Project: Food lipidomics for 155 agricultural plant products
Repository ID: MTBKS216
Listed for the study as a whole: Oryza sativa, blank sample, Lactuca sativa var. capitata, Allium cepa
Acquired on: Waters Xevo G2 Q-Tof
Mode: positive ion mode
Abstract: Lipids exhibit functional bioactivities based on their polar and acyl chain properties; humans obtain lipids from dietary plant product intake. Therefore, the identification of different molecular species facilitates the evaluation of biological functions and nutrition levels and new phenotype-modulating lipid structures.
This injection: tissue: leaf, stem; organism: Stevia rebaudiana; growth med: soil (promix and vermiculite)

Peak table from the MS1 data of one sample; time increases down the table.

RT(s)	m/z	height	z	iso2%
629	888.856	5.5e2	-	-
629	893.559	3.3e2	-	-
629	714.510	8.6e2	-	-
629	782.567	4.3e2	-	-
629	170.131	1.0e3	1	-
629	169.136	8.6e2	-	-
629	894.543	5.4e2	-	-
629	718.534	3.7e2	-	-
629	241.203	3.7e2	-	-
629	118.089	3.5e2	-	-
629	1166.802	3.7e2	2	-
630	149.932	8.5e2	-	-
630	712.477	6.7e2	-	-
630	716.516	4.8e2	-	-
630	1321.219	4.1e2	-	-
630	758.560	4.0e2	-	-
630	888.837	3.8e2	-	-
630	697.476	9.3e2	-	-
630	758.573	4.2e2	-	-
630	419.300	3.1e2	-	-
630	147.933	1.4e3	-	-
630	714.505	1.3e3	-	-
631	893.547	5.6e2	-	-
631	695.473	5.6e2	-	-
631	688.501	3.7e2	-	-
631	782.556	3.6e2	-	-
631	170.128	8.9e2	-	-
631	188.960	8.1e2	-	-
631	907.505	3.4e2	-	-
631	111.095	3.3e2	-	-
631	139.122	3.1e2	-	-
632	715.515	4.7e2	-	-
632	887.851	3.5e2	-	-
632	716.502	3.4e2	-	-
632	717.456	4.6e2	-	-
632	118.086	3.4e2	-	-
632	690.514	8.4e2	-	-
632	872.625	3.3e2	-	-
632	688.478	3.1e2	-	-
633	693.466	3.4e2	-	-
633	1167.298	3.2e2	-	-
633	695.461	5.7e2	1	-
633	786.597	3.2e2	-	-
634	338.344	5.6e2	-	-
634	688.500	5.0e2	-	-
634	713.497	4.2e2	-	-
634	129.100	3.9e2	-	-
634	691.509	7.3e2	1	-
634	111.092	4.3e2	-	-
634	139.119	3.9e2	-	-
635	688.488	5.3e2	-	-
635	873.583	3.8e2	-	-
635	171.150	4.5e2	-	-
635	715.513	4.8e2	-	-
635	279.156	3.8e2	-	-
635	125.107	3.8e2	-	-
635	690.505	1.4e3	-	-
635	114.090	5.6e2	-	-
635	1014.927	3.3e2	-	-
636	894.540	3.6e2	-	-
636	149.929	9.2e2	-	-
636	536.444	5.0e2	-	-
636	128.107	3.2e2	-	-
636	719.432	3.2e2	-	-
637	169.131	6.5e2	-	-
637	1013.914	3.2e2	-	-
637	536.420	5.0e2	-	-
637	716.532	4.1e2	-	-
637	577.521	3.6e2	-	-
637	758.557	3.7e2	-	-
637	139.123	3.3e2	-	-
637	893.519	3.1e2	-	-
638	199.165	4.1e2	-	-
638	129.101	3.3e2	-	-
638	183.151	4.2e2	-	-
639	719.457	4.2e2	-	-
639	1012.921	4.1e2	-	-
639	241.203	3.9e2	-	-
639	713.488	3.3e2	-	-
640	690.502	1.5e3	1	-
640	715.523	4.2e2	-	-
640	1166.344	4.1e2	-	-
640	279.160	4.0e2	-	-
640	697.479	3.6e2	-	-
640	114.092	3.4e2	-	-
640	673.490	3.3e2	-	-
640	712.496	7.7e2	1	-
640	139.046	3.5e2	-	-
640	125.107	3.3e2	-	-
640	188.957	8.2e2	-	-
640	1128.054	8.0e2	-	-
640	872.568	5.3e2	-	-
640	167.033	5.1e2	-	-
641	1322.231	3.7e2	-	-
641	118.085	5.1e2	-	-
641	536.436	1.1e3	-	-
641	392.284	5.1e2	-	-
641	1216.921	4.6e2	-	-
642	871.553	7.1e2	-	-
642	695.450	4.4e2	-	-
